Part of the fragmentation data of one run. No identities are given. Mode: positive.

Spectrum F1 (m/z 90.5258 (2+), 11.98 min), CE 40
54.9333:85|57.8372:81|66.8480:81|86.3592:100|88.9166:89|96.9340:91|109.2810:91|177.0573:89.

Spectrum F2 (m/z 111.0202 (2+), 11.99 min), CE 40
72.9373:4|76.5153:7|77.9987:6|87.0041:62|88.0042:58|96.0094:19|97.0096:100|98.0073:30|99.5120:4|106.0147:6|108.5178:5|113.9634:25|115.9640:32|116.9722:7|117.9590:4|131.9739:13|133.9744:17.

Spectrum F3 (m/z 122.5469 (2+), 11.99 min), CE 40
56.9650:84|58.5048:9|67.5100:40|70.0125:10|76.5150:39|79.0179:90|85.5206:4|88.0231:100|90.5259:7|97.0285:9|99.5309:8.

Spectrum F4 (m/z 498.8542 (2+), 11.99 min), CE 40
73.0285:7|87.0440:9|87.0806:8|89.0596:100|101.0644:5|101.0960:8|103.0756:16|118.0159:4|130.3167:4|133.0856:19|145.1226:6|147.1025:6|177.1121:8|203.1637:5|584.6288:5.

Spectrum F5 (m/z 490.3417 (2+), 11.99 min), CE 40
70.7053:8|87.0438:12|89.0596:100|92.0835:15|101.0631:8|101.0966:10|103.0756:13|119.8236:8|133.0860:20|156.7502:10|179.4610:7|196.6307:8|292.5013:8|366.6062:12|915.5079:9.

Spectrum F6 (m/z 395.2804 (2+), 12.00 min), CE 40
59.0495:100|89.0592:51|107.9716:51|170.5208:59|384.4026:50|392.1813:52|519.4750:67.

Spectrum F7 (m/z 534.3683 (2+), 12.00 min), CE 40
89.0596:100|94.2543:26|99.0995:24|102.5249:28|132.8447:26|133.0861:29|190.1897:26|324.4533:26|346.4177:33|735.8882:28|881.9853:33.

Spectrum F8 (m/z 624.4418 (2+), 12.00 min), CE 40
87.0440:17|89.0596:100|101.0600:5|101.0962:17|103.0751:10|131.1069:4|133.0861:28|145.1221:18|159.1384:9|189.1482:5|191.1272:5|203.1649:6.

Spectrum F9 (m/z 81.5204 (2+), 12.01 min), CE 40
54.0341:100|56.3248:11|56.9651:14|69.4150:13|74.8385:11|88.3696:11|133.4202:11.

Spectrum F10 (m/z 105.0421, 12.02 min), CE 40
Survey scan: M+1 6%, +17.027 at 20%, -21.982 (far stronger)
58.0653:16|60.9578:42|64.0160:68|77.0925:7|105.0449:100.

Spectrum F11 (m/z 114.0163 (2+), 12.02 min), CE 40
59.5213:11|62.0239:4|68.5267:4|71.0291:100|71.5297:7|74.0602:5|80.0343:39|82.5370:19|91.0008:6|99.0058:4.

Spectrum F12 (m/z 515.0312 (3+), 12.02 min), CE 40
110.3106:18|120.6430:16|133.0861:100|177.1116:23|180.3369:18|192.3789:18|276.3040:20|458.6257:20|468.8969:17|733.6209:20|1199.6771:21|1466.1864:22.

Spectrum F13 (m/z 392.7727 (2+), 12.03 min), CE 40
57.1015:70|59.0494:85|67.4235:66|82.3815:69|134.2896:64|136.6877:71|149.0235:100|150.0253:67|260.4267:72|303.9991:64|332.0341:76|456.5487:78|486.0960:81|507.4385:68|523.1725:80|653.4036:98.

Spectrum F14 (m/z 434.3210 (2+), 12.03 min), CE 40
61.0105:24|77.0418:100|89.0596:86|90.7662:18|91.0573:28|92.0760:42|93.0367:36|123.4606:20|139.4917:22|205.4334:22|411.2130:38|419.4073:24|516.0589:25|701.4120:24.

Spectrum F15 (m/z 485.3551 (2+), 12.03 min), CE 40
73.0285:9|87.0442:12|87.0804:9|89.0595:100|101.0961:23|103.0754:13|133.0860:18|145.1219:13|147.1017:9|159.1376:7|191.1276:8|203.1640:10.

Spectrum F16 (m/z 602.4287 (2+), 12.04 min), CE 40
87.0443:18|89.0596:100|90.0632:5|101.0595:5|101.0957:17|103.0755:11|131.1060:8|133.0858:25|145.1224:14|147.1017:9|159.1382:9|177.1125:4|189.1482:8|191.1275:7|203.1639:4.

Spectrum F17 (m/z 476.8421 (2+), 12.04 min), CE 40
73.0284:8|87.0441:8|89.0595:100|101.0965:29|103.0753:12|105.9695:6|118.4227:6|133.0860:8|134.9307:6|145.1212:10|191.1286:6|240.4942:6|319.8892:6.

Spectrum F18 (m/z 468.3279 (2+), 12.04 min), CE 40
87.0440:12|89.0595:100|103.0753:13|112.7234:10|115.2992:10|133.0862:14|152.0791:9|463.5283:10|543.7817:9|595.1842:10|655.1580:9.

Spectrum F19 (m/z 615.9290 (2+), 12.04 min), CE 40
87.0441:17|89.0595:100|92.0752:14|101.0962:11|103.0751:14|107.7804:7|111.4440:8|121.3228:7|133.0862:33|149.7179:9|261.7392:9|793.6940:10.

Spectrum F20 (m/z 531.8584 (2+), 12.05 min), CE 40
80.8825:12|89.0595:100|90.1428:11|122.4267:12|405.5215:14|625.3593:16|829.5046:17|873.5569:22|874.5049:17.

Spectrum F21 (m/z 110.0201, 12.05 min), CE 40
72.9375:7|74.9979:6|87.0041:100|88.0041:18|96.0092:26|97.0093:25|106.0151:6.

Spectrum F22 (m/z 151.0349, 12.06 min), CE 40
78.9989:4|87.0041:5|88.0040:82|97.0096:100|105.0031:5|106.0145:12|111.0200:11|115.9638:21|116.9717:10|133.9745:14.

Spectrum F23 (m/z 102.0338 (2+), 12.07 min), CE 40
56.9651:43|58.5049:6|59.0606:13|60.0448:100|61.0399:13|61.0480:4|67.5100:15|76.5153:23|79.0178:14|85.5206:4|88.0231:18|97.0287:4.

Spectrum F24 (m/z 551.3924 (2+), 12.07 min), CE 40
85.0185:6|85.4708:7|87.0444:11|89.0596:100|133.0860:18|145.1220:10|175.8710:7|177.1119:10|201.3171:8|202.6660:7|1095.6357:9.

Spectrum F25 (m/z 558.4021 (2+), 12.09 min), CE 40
87.0440:11|89.0596:100|101.0963:20|103.0755:4|133.0865:19|145.1220:19|159.1377:4|177.1128:5|189.1489:6.

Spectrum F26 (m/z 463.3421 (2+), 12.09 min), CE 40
73.0283:5|83.0855:4|87.0440:11|87.0803:5|89.0596:100|101.0598:12|101.0957:25|103.0754:23|133.0855:14|145.1220:14|147.1011:6|159.1376:6|191.1273:5|203.1640:12.

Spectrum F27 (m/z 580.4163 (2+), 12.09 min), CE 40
87.0439:17|89.0595:100|101.0959:19|103.0755:12|131.1061:4|133.0858:21|145.1221:19|147.1019:10|159.1383:11|177.1116:7|189.1481:8|191.1285:4|203.1642:8.

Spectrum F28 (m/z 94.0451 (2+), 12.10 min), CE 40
59.5214:16|68.5265:16|71.0291:100|71.5297:11|72.0280:8|80.0344:52|80.5351:7|82.5370:13|91.5424:4|100.0243:5.

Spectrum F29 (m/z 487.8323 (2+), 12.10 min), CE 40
79.6359:14|89.0596:100|92.0817:16|101.0962:27|566.5135:20|612.5773:17|642.4603:16|697.4283:35|741.4510:31|799.5129:21|891.4456:20|941.3953:18.

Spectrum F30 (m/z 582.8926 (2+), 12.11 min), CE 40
89.0595:100|101.0958:14|141.7685:14|159.1375:13|161.7104:12|251.0188:13|384.0237:13|421.4596:15|464.4016:14|785.5023:17|887.5493:25|989.6190:19|1033.6473:18.

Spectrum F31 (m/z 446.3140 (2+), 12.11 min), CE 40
69.8623:12|75.1556:12|89.0596:100|139.3591:15|291.6818:13.

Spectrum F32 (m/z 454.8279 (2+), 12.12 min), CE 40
63.3369:6|71.3621:7|89.0596:100|101.0958:11|103.0755:8|118.1363:7|131.5846:7|132.0971:7|133.0866:31|140.2292:8|147.1017:8|159.1384:9|175.1331:8|191.1274:8|229.7108:7|300.7084:7|363.5332:9|491.4436:7|548.8196:7|837.9641:8.

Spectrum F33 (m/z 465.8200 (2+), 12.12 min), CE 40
75.2805:13|77.9229:14|87.0440:15|89.0597:100|91.4723:12|103.0751:12|136.5286:12|282.8222:15|324.2581:15|539.6961:17|600.8436:14|653.4044:25|697.4291:19|711.4451:30|755.4686:34|756.4691:17|799.4943:33|850.7841:18|906.7375:14.

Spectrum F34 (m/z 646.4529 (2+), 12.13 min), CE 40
101.0957:28|102.9056:27|115.8165:24|133.0856:100|177.1127:31|187.9778:28|241.1464:26|405.6453:26|416.4023:26|569.0540:33|605.3226:37|637.0908:29|637.7605:33|1101.6478:33|1229.1866:31.

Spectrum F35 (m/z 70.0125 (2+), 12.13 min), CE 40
69.0448:100|70.0287:6|70.0398:5|70.0481:7|70.0652:12.

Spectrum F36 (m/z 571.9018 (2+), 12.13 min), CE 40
87.0441:12|87.0806:8|89.0596:100|92.0828:20|93.3727:6|101.0962:11|103.0756:9|129.8747:6|130.2982:5|133.0860:23|139.7389:6|159.1367:7|177.1109:7.

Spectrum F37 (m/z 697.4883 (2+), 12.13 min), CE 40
101.0962:16|103.0756:21|133.0861:100|145.1227:22|147.1019:18|191.1272:17|199.0912:14|230.6745:12|391.5418:13.

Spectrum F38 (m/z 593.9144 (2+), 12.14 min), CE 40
84.1200:9|87.0441:13|89.0597:100|93.1463:8|98.5901:10|101.0598:10|103.0755:17|111.2698:9|127.1576:10|133.0861:36|147.1018:12|151.5888:9|159.1375:11|238.1729:10|387.6933:10|397.1863:10|413.1017:10|424.3651:11|599.5457:12|935.1778:12|1017.8975:12.

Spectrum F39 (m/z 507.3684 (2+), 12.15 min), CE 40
87.0441:9|88.5653:7|89.0597:100|92.0823:20|101.0599:13|103.0756:16|104.3776:7|133.0855:16|140.7614:7|147.1018:8|206.3162:9|240.0760:8|308.3179:8|532.8815:9|915.0852:9.

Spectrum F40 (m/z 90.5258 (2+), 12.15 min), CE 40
82.6602:91|93.7582:100|158.2085:90.

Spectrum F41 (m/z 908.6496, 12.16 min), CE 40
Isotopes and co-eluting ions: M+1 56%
78.7760:81|89.0602:94|100.8166:100|161.6187:79|170.2328:85|177.4352:79|594.8529:99|634.0511:95.

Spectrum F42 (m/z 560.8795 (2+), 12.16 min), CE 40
87.0438:17|89.0593:100|101.0961:26|133.0861:12|215.7068:12|218.8413:11|273.7551:13|741.4577:19|799.5034:21|800.4995:17|843.5233:19|901.5674:15|946.5786:17|989.6090:19.

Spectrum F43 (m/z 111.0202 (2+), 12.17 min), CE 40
56.9653:4|87.0040:65|88.0041:75|89.0022:8|96.0094:17|97.0096:100|98.0068:32|99.5122:7|106.0146:8|113.9635:22|115.9639:41|116.9718:9|131.9739:26|133.9744:7.

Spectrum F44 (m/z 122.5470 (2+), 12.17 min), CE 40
56.9650:82|58.5047:9|67.5100:40|70.0125:10|76.5151:37|79.0179:93|79.5197:4|88.0231:100|90.5259:7|97.0286:9|99.5309:8.

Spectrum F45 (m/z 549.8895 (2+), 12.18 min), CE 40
87.0441:21|89.0595:100|92.0762:13|101.0595:4|101.0961:13|103.0755:16|133.0857:25|145.1220:6|147.1019:7|159.1383:13|177.1119:6|191.1276:6|452.6246:4.

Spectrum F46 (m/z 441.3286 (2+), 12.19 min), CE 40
87.0441:8|87.0803:4|89.0596:100|92.0760:7|101.0597:9|101.0965:20|103.0752:24|133.0861:16|145.1227:8|147.1019:8|159.1384:21|191.1274:7|203.1626:5|205.1429:4|585.9284:4|703.7336:5.

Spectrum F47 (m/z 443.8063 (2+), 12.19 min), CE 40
71.7018:40|75.5345:42|81.6734:42|89.0593:100|91.7906:46|101.0951:53|126.2160:52|168.2908:41|199.3044:51|268.2003:49|420.4280:45|653.4029:56|768.7063:58.

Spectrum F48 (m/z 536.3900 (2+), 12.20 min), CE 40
87.0438:12|87.0804:7|89.0595:100|101.0599:7|101.0960:19|103.0753:15|131.1068:6|133.0858:19|145.1221:15|147.1018:9|159.1384:7|177.1122:5|189.1481:6|191.1276:8|203.1638:13.

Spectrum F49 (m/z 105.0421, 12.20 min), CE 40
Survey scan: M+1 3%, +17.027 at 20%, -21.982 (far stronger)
58.0653:11|60.9580:41|64.0159:56|81.0145:8|82.8796:6|90.0198:10|105.0449:100.

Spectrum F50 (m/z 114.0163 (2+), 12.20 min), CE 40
59.5213:10|68.5265:5|71.0291:100|71.5297:6|74.0600:4|80.0344:49|82.5371:19|90.0007:7|91.0009:10|91.5424:5|99.0060:4|100.0059:5.

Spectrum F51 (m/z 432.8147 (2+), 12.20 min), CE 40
60.1444:10|89.0595:100|101.0957:11|126.0802:11|133.0847:12|143.6778:11|149.9746:15|210.7430:11|245.4310:12|270.6971:12.

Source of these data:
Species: Canis lupus familiaris
Acquired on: Thermo Q Exactive Orbitrap
Run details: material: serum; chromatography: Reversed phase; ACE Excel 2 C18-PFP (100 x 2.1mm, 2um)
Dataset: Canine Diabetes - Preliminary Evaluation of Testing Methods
